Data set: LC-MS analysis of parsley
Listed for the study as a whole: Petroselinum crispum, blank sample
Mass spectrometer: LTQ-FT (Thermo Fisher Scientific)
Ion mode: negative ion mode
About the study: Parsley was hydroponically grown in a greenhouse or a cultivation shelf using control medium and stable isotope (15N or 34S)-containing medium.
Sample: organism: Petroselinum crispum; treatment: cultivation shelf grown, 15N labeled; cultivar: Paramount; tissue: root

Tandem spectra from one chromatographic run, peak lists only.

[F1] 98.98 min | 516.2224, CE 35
productMz = [265.3304, 269.3150, 294.8447, 301.0299, 361.9568, 428.5223, 456.7043, 470.3282, 471.2556, 472.4183, 473.4171, 479.2904, 488.7048, 497.6952, 499.1147, 501.6118];
i = [4, 7, 4, 4, 5, 5, 11, 100, 29, 56, 5, 7, 8, 23, 15, 17];

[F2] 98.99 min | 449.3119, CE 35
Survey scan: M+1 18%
productMz = [194.9465, 246.9881, 279.1719, 293.1139, 331.2149, 359.4189, 365.4081, 369.4266, 378.9337, 388.3221, 390.7608, 402.8197, 405.4862, 419.4524, 421.2635, 431.3693, 432.4335, 433.3393];
i = [6, 6, 13, 5, 10, 8, 8, 6, 7, 5, 17, 18, 14, 5, 14, 100, 28, 27];

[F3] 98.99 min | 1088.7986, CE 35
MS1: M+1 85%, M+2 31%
productMz = [559.4490, 760.5591, 790.0162, 829.7484, 995.0175, 1028.7585, 1032.9111, 1040.6290, 1042.3682, 1043.1320, 1043.9573, 1044.7710, 1054.8607, 1058.3759, 1072.8615];
i = [6, 22, 11, 11, 6, 6, 10, 11, 5, 20, 18, 100, 10, 10, 12];

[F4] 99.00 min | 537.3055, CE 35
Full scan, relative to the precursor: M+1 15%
productMz = [220.9954, 225.2294, 283.2656, 321.2248, 370.1065, 392.4401, 398.3246, 407.2879, 461.2881, 463.5073, 475.7155, 491.5363, 507.8728, 515.2958, 519.2463, 520.0353, 521.3959, 522.5436];
i = [16, 14, 31, 11, 11, 10, 20, 10, 7, 9, 61, 20, 7, 9, 91, 23, 100, 46];

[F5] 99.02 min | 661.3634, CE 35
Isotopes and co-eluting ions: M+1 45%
productMz = [359.4109, 363.4251, 365.1436, 405.3882, 447.4141, 449.1666, 461.4204, 464.4215, 465.4718, 513.4367, 515.4345, 573.4666, 575.6387, 599.3354, 615.1367, 617.5714, 642.5523, 643.4473];
i = [5, 10, 9, 9, 15, 9, 10, 5, 26, 5, 7, 10, 6, 16, 7, 100, 6, 5];

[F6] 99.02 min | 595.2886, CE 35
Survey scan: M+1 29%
productMz = [223.0410, 241.0696, 268.1577, 315.1767, 327.7454, 333.1030, 340.2718, 476.1381, 531.1120, 549.2685, 550.2828, 551.5368, 553.5335, 562.4263, 576.5081, 577.4957, 578.6598, 579.6612];
i = [26, 76, 5, 100, 4, 7, 5, 4, 11, 8, 8, 5, 5, 6, 4, 22, 5, 5];

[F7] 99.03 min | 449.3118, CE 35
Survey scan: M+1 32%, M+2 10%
productMz = [377.0317, 387.4419, 389.2599, 391.4295, 403.3672, 405.3381, 422.5171, 431.2615, 432.3001, 433.3334];
i = [5, 5, 11, 5, 100, 12, 4, 40, 14, 8];

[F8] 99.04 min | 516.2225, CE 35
productMz = [264.1353, 294.2939, 359.7865, 363.0902, 377.4260, 397.4857, 428.6982, 470.4597, 472.4902, 473.4627, 484.0826, 486.5319, 488.1456, 491.3803, 497.7441, 501.5039, 508.3932, 512.6708];
i = [14, 9, 21, 12, 21, 9, 47, 84, 100, 49, 27, 11, 18, 10, 35, 63, 14, 26];

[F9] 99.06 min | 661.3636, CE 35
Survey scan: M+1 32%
productMz = [245.1984, 359.2881, 363.3457, 365.2465, 371.4385, 377.3658, 405.4717, 413.4612, 435.4788, 447.4068, 449.2930, 461.2231, 465.4215, 515.4776, 573.4930, 599.5947, 616.7682, 617.4725];
i = [7, 8, 11, 11, 5, 6, 6, 6, 5, 19, 7, 10, 22, 9, 8, 14, 13, 100];

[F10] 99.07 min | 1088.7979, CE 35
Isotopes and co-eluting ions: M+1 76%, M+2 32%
productMz = [325.4007, 712.5497, 713.5914, 728.6512, 742.6745, 758.6038, 759.3942, 760.4920, 771.7534, 845.2169, 978.7467, 1025.2180, 1043.5312, 1044.7200];
i = [6, 5, 18, 6, 5, 25, 10, 21, 7, 5, 4, 7, 81, 100];

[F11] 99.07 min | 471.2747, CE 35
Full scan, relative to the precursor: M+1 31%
productMz = [319.3065, 426.3250, 427.3845];
i = [100, 11, 19];

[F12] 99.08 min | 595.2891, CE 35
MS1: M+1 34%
productMz = [223.1416, 241.0943, 259.1352, 279.1914, 315.1110, 333.2775, 415.4378, 467.0999, 531.2039, 532.9155, 533.5447, 549.3173, 550.1980, 551.4739, 577.5909, 578.6299, 579.2910, 580.4832];
i = [25, 52, 6, 45, 100, 8, 7, 10, 13, 6, 10, 10, 7, 5, 51, 16, 7, 8];

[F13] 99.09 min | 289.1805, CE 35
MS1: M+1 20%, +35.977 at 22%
productMz = [122.9908, 133.0195, 150.0703, 233.2212, 243.1946, 245.2375, 253.2384, 261.2967, 271.1918];
i = [7, 4, 5, 100, 6, 10, 7, 21, 86];

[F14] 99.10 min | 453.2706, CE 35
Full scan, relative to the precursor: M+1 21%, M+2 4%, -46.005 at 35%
productMz = [408.3594];
i = [100];

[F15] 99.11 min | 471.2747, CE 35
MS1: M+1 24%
productMz = [319.1994, 426.2919, 427.3759, 453.4090];
i = [100, 9, 15, 5];

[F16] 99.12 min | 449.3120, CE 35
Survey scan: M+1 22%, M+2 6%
productMz = [196.0975, 211.0049, 377.3607, 389.4047, 390.4131, 391.4535, 403.4250, 405.4119, 407.4974, 431.2877, 432.2718, 433.4696, 434.4219];
i = [6, 5, 4, 11, 8, 23, 100, 9, 5, 85, 32, 11, 11];

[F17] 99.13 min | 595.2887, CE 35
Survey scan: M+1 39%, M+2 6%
productMz = [223.0063, 241.0680, 279.2534, 315.0721, 332.9896, 340.0858, 433.0967, 447.3813, 462.4084, 519.8876, 527.4005, 533.1039, 549.4667, 550.8533, 551.5545, 577.5058, 578.5165, 579.5634];
i = [21, 41, 33, 100, 11, 14, 6, 6, 8, 9, 5, 8, 5, 9, 5, 32, 22, 8];

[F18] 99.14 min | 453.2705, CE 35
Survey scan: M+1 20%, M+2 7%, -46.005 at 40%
productMz = [408.3670];
i = [100];

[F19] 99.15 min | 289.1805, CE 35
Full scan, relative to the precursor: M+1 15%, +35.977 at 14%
productMz = [123.0097, 233.1417, 245.2411, 261.2407, 271.1937];
i = [5, 100, 9, 17, 54];

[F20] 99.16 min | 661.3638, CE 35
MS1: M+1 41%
productMz = [359.3716, 364.3330, 447.4702, 448.4864, 462.2658, 465.3690, 466.3756, 487.7556, 515.4184, 532.5141, 574.5872, 576.5850, 599.6068, 600.4020, 616.2692, 617.4975, 618.5012, 644.3772];
i = [10, 10, 23, 7, 17, 8, 18, 10, 10, 8, 13, 10, 11, 14, 9, 35, 100, 13];

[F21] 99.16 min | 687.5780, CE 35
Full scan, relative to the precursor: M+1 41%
productMz = [279.2325, 280.3463, 525.7986, 613.5580, 627.5672, 641.7953, 643.5200, 651.2529, 669.2714, 670.4117];
i = [11, 10, 5, 6, 5, 100, 8, 4, 9, 9];

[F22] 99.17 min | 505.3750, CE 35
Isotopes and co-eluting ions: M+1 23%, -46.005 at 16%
productMz = [415.4289, 447.4687, 459.4254, 461.3538, 487.0421];
i = [7, 8, 100, 13, 8];

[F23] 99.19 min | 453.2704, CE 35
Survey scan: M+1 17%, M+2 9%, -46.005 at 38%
productMz = [407.3369];
i = [100];

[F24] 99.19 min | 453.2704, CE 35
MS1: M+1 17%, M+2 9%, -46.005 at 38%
productMz = [408.3932, 436.1338];
i = [100, 6];

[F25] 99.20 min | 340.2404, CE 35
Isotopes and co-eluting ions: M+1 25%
productMz = [148.9821, 174.1281, 183.0390, 188.1216, 189.1796, 203.0414, 256.1922, 271.2697, 321.3001, 322.2902, 323.7408];
i = [100, 5, 5, 16, 15, 9, 35, 17, 32, 12, 6];

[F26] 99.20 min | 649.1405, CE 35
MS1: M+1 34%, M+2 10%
productMz = [292.2339, 377.4662, 565.5158, 601.9230, 603.3681, 605.1755, 621.7133, 630.8466, 631.6867];
i = [7, 5, 7, 11, 15, 100, 6, 5, 24];

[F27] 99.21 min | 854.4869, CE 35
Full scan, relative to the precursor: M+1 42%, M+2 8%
productMz = [478.2078, 479.2872, 524.2100, 525.2950, 758.7253, 759.5475, 808.5093, 809.5367];
i = [12, 8, 36, 10, 8, 8, 100, 78];

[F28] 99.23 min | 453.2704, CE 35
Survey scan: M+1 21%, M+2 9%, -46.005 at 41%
productMz = [407.3290, 435.1629];
i = [100, 4];

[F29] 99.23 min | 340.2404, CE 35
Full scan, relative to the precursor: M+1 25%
productMz = [148.9738, 182.9703, 188.1545, 189.1465, 203.0723, 256.2853, 271.1973, 321.2434, 322.2806];
i = [100, 6, 20, 10, 9, 30, 18, 16, 13];

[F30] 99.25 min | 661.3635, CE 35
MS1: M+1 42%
productMz = [245.1226, 363.3212, 364.2968, 388.4031, 404.3253, 406.4786, 437.2283, 447.7596, 462.4948, 465.3636, 466.5261, 574.5865, 600.6435, 616.2209, 617.5419, 618.5536, 643.4333, 644.5243];
i = [10, 17, 8, 10, 8, 9, 9, 14, 9, 12, 19, 15, 14, 9, 27, 100, 12, 9];
